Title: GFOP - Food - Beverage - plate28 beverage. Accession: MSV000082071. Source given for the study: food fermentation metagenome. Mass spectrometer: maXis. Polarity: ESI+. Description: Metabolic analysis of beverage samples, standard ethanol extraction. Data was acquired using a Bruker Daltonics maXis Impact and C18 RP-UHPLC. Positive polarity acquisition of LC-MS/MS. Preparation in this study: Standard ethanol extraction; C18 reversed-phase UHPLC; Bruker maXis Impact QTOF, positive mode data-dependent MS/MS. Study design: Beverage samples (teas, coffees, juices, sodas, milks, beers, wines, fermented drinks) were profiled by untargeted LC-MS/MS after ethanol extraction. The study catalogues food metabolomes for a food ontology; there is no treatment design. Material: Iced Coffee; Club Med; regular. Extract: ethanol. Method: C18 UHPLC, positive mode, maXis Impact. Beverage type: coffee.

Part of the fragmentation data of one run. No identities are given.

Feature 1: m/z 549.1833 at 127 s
138.0656 <4>,
163.0384 <25>,
195.0871 <100>,
196.0900 <10>

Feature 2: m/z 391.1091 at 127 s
135.0421 <3>,
138.0656 <15>,
163.0378 <17>,
195.0871 <100>,
196.0899 <14>,
273.0273 <7>,
287.0642 <3>

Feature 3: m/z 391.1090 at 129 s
135.0461 <6>,
138.0663 <16>,
161.0138 <3>,
163.0386 <27>,
195.0872 <100>,
196.0888 <11>,
213.0134 <3>,
255.0184 <5>,
269.0538 <4>,
273.0308 <9>,
287.0685 <4>,
365.0769 <4>

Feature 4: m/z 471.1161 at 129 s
135.0419 <10>,
145.0274 <6>,
163.0384 <100>,
164.0393 <14>,
170.9977 <7>,
185.0121 <5>,
195.0870 <23>,
218.9919 <8>,
231.0166 <6>,
249.0273 <11>,
255.0193 <9>,
273.0288 <15>,
315.0631 <5>,
323.0433 <5>,
351.0396 <6>,
359.0642 <5>,
377.0862 <4>,
393.0451 <8>,
411.0608 <21>,
429.0714 <32>

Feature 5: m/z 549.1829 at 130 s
163.0387 <31>,
195.0867 <100>,
196.0899 <11>

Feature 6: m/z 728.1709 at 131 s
163.0389 <23>,
215.0527 <4>,
377.0840 <100>,
378.0865 <12>

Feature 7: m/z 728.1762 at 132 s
163.0389 <43>,
164.0417 <5>,
215.0525 <3>,
359.0733 <5>,
377.0850 <100>,
378.0866 <10>,
429.0700 <4>,
585.1099 <3>

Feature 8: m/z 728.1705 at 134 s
163.0383 <59>,
164.0420 <5>,
197.0418 <4>,
215.0523 <5>,
359.0714 <6>,
377.0841 <100>,
378.0878 <11>,
429.0699 <5>,
585.1148 <4>

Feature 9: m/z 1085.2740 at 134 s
163.0385 <13>,
377.0847 <100>,
378.0876 <16>,
747.1440 <6>

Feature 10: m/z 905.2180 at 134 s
163.0384 <100>,
164.0410 <11>,
374.0752 <20>,
429.0699 <4>,
551.1309 <6>,
585.1187 <11>,
747.1432 <48>,
748.1497 <15>,
765.1536 <4>

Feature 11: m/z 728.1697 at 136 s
163.0383 <64>,
164.0410 <8>,
197.0410 <3>,
215.0518 <3>,
355.1027 <3>,
359.0729 <6>,
377.0836 <100>,
378.0883 <13>,
429.0767 <4>,
585.1125 <5>

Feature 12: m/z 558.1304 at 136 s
135.0436 <9>,
145.0270 <18>,
163.0385 <100>,
164.0413 <8>,
177.0550 <40>,
178.0575 <5>,
237.0065 <6>,
255.0199 <6>,
273.0303 <7>,
393.0522 <6>,
409.0147 <5>,
411.0550 <9>,
429.0668 <9>

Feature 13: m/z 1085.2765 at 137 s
163.0390 <12>,
377.0836 <100>,
378.0880 <18>,
379.0899 <3>,
747.1437 <5>

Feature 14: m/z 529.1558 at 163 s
135.0418 <6>,
145.0258 <11>,
163.0390 <100>,
164.0398 <9>,
195.0882 <31>,
196.0889 <3>

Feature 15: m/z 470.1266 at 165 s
135.0433 <13>,
145.0264 <7>,
163.0392 <100>,
164.0411 <21>,
221.0780 <5>,
255.0517 <4>,
467.1632 <4>,
468.1819 <4>

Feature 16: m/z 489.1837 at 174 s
163.0388 <35>,
164.0418 <4>,
257.0801 <3>,
326.1199 <4>,
327.1307 <34>,
328.1362 <9>,
361.1345 <3>,
487.1819 <4>,
489.1856 <100>

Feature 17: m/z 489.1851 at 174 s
135.0464 <5>,
145.0240 <4>,
163.0387 <100>,
164.0406 <10>,
257.0839 <5>,
327.1307 <20>,
328.1318 <8>,
361.1393 <4>,
487.1717 <5>,
489.1848 <61>

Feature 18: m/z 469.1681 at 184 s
135.0455 <5>,
145.0275 <10>,
163.0384 <64>,
164.0451 <7>,
274.1448 <7>,
466.1581 <10>,
469.1688 <100>

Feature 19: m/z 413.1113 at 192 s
135.0426 <12>,
145.0285 <11>,
147.0426 <14>,
148.0441 <4>,
163.0386 <100>,
164.0426 <10>,
411.1628 <7>,
411.1986 <6>

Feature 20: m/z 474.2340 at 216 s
99.0438 <5>,
110.0714 <7>,
123.1153 <13>,
129.0652 <9>,
159.0289 <6>,
163.0362 <12>,
180.0833 <5>,
195.0801 <6>,
203.0555 <19>,
216.1200 <13>,
217.1250 <5>,
221.0986 <6>,
240.0977 <5>,
260.1124 <100>,
261.1171 <20>,
262.1157 <7>,
283.1059 <5>,
285.1310 <5>,
286.1284 <7>,
324.1502 <5>,
337.0916 <6>,
471.1773 <12>,
472.1488 <5>,
472.2013 <8>,
474.2355 <27>

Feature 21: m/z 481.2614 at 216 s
110.0714 <5>,
145.0273 <16>,
147.0447 <5>,
163.0379 <23>,
175.0374 <5>,
177.0562 <25>,
191.0706 <5>,
203.0850 <5>,
271.0620 <8>,
312.0847 <5>,
365.1484 <7>,
478.1943 <6>,
479.1817 <7>,
479.2306 <8>,
481.2630 <100>

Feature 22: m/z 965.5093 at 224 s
145.0490 <5>,
163.0606 <5>,
229.1229 <3>,
239.1779 <6>,
257.1535 <3>,
285.1842 <100>,
286.1880 <22>,
303.1955 <49>,
304.1986 <9>

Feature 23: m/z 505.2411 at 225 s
137.0245 <15>,
137.0587 <7>,
161.0585 <5>,
163.0408 <25>,
177.0544 <10>,
189.0537 <11>,
271.1115 <6>,
311.0981 <8>,
314.0981 <11>,
348.1207 <6>,
502.1938 <9>,
503.1709 <11>,
505.2410 <100>

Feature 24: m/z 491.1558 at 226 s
91.0542 <3>,
120.0866 <3>,
135.0435 <3>,
137.0240 <10>,
137.0589 <100>,
138.0595 <7>,
145.0256 <4>,
147.0434 <4>,
161.0565 <6>,
163.0391 <13>,
189.0526 <4>,
211.0729 <5>,
212.0754 <3>,
239.0694 <16>,
240.0731 <5>,
255.0621 <4>,
256.0677 <4>,
257.0812 <14>,
258.0832 <4>,
269.0786 <6>,
271.0942 <3>,
297.0765 <3>,
299.0883 <5>,
488.1672 <3>,
489.1361 <4>,
489.1742 <5>,
491.1495 <7>

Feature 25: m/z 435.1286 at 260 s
81.0349 <24>,
119.0511 <8>,
147.0445 <34>,
175.0383 <91>,
176.0406 <8>,
177.0438 <4>,
187.0736 <6>,
193.0486 <63>,
194.0487 <7>,
197.0590 <4>,
201.0544 <21>,
215.0693 <9>,
225.0563 <6>,
229.0963 <10>,
243.0639 <100>,
244.0682 <13>,
257.0877 <4>,
274.1186 <3>,
302.1074 <4>,
307.1204 <3>,
317.1154 <4>,
370.1751 <6>,
371.1849 <3>,
433.1487 <3>

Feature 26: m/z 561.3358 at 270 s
147.0431 <5>,
163.0387 <5>,
177.0539 <5>,
233.0376 <5>,
233.1274 <11>,
270.1148 <4>,
274.1044 <4>,
559.2041 <4>,
561.3366 <100>

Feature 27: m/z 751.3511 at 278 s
163.0368 <5>,
177.0552 <5>,
749.2792 <4>,
751.3518 <100>

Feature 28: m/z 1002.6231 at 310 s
390.2343 <3>,
391.2466 <2>,
489.3106 <3>,
572.3522 <3>,
590.3479 <4>,
671.4149 <2>,
689.4157 <4>,
760.4674 <6>,
761.4751 <3>,
873.5454 <2>,
1002.6234 <100>

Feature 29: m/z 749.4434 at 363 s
412.2475 <1>,
437.2751 <1>,
523.2758 <3>,
590.3578 <2>,
636.3599 <16>,
637.3639 <5>,
638.3598 <1>,
705.4147 <2>,
749.4423 <100>

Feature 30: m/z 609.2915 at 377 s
119.0852 <57>,
120.0874 <9>,
129.0578 <3>,
135.0793 <21>,
195.0871 <100>,
196.0904 <13>,
281.1383 <5>,
415.2068 <6>,
437.1915 <14>,
438.1953 <5>,
489.1316 <6>,
516.1496 <4>

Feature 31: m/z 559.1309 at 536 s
223.0612 <8>,
225.0578 <5>,
299.0610 <5>,
300.0618 <6>,
301.0557 <8>,
357.0685 <8>,
358.0669 <7>,
559.1309 <100>

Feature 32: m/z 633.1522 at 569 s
223.0626 <15>,
225.0474 <8>,
285.0079 <5>,
299.0649 <4>,
300.0645 <7>,
301.0592 <6>,
355.0686 <13>,
356.0764 <6>,
357.0696 <25>,
358.0642 <4>,
360.0332 <7>,
361.0267 <8>,
373.1047 <7>,
633.1491 <100>

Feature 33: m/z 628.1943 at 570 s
149.0444 <7>,
167.0556 <10>,
223.0637 <55>,
224.0623 <9>,
225.0421 <32>,
226.0462 <5>,
267.0032 <5>,
281.0533 <11>,
285.0080 <35>,
286.0108 <10>,
287.0092 <6>,
297.0833 <6>,
299.0612 <54>,
300.0629 <9>,
301.0608 <12>,
303.0175 <3>,
341.0159 <10>,
355.0692 <100>,
356.0718 <37>,
357.0707 <22>,
358.0716 <5>,
359.0267 <24>,
360.0298 <10>,
361.0228 <5>,
371.0999 <21>,
372.1009 <12>,
373.0977 <6>,
429.0895 <13>,
445.1148 <4>

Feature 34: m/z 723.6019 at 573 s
184.0743 <3>,
723.6011 <100>

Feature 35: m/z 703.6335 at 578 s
184.0735 <21>,
339.2861 <5>,
355.3041 <7>,
365.1019 <5>,
384.3241 <66>,
385.3296 <25>,
386.3332 <6>,
401.3519 <27>,
402.3589 <11>,
417.3401 <5>,
603.5339 <7>,
665.5978 <10>,
666.5912 <6>,
682.5961 <5>,
683.5995 <5>,
703.6344 <100>

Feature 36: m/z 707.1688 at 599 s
184.0719 <10>,
203.0508 <2>,
223.0626 <5>,
224.0632 <2>,
286.0172 <2>,
287.0074 <2>,
297.0811 <2>,
299.0636 <3>,
300.0655 <3>,
301.0576 <5>,
355.0701 <8>,
356.0687 <3>,
357.0689 <5>,
358.0666 <4>,
360.0278 <3>,
361.0275 <5>,
371.1039 <3>,
373.0983 <3>,
703.5835 <2>,
704.5960 <4>,
707.1682 <100>

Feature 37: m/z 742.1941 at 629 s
167.0583 <5>,
184.0730 <7>,
239.0952 <6>,
265.2552 <6>,
299.0612 <18>,
341.2989 <5>,
344.9741 <4>,
355.0715 <6>,
359.0306 <6>,
603.5371 <9>,
605.5526 <100>,
606.5544 <17>

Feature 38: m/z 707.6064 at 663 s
704.5902 <2>,
705.5366 <1>,
705.5883 <2>,
707.6058 <100>

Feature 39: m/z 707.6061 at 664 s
203.0537 <1>,
704.5846 <2>,
705.4885 <1>,
705.5903 <7>,
707.6053 <100>

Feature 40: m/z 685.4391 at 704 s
683.4216 <1>,
685.4358 <100>
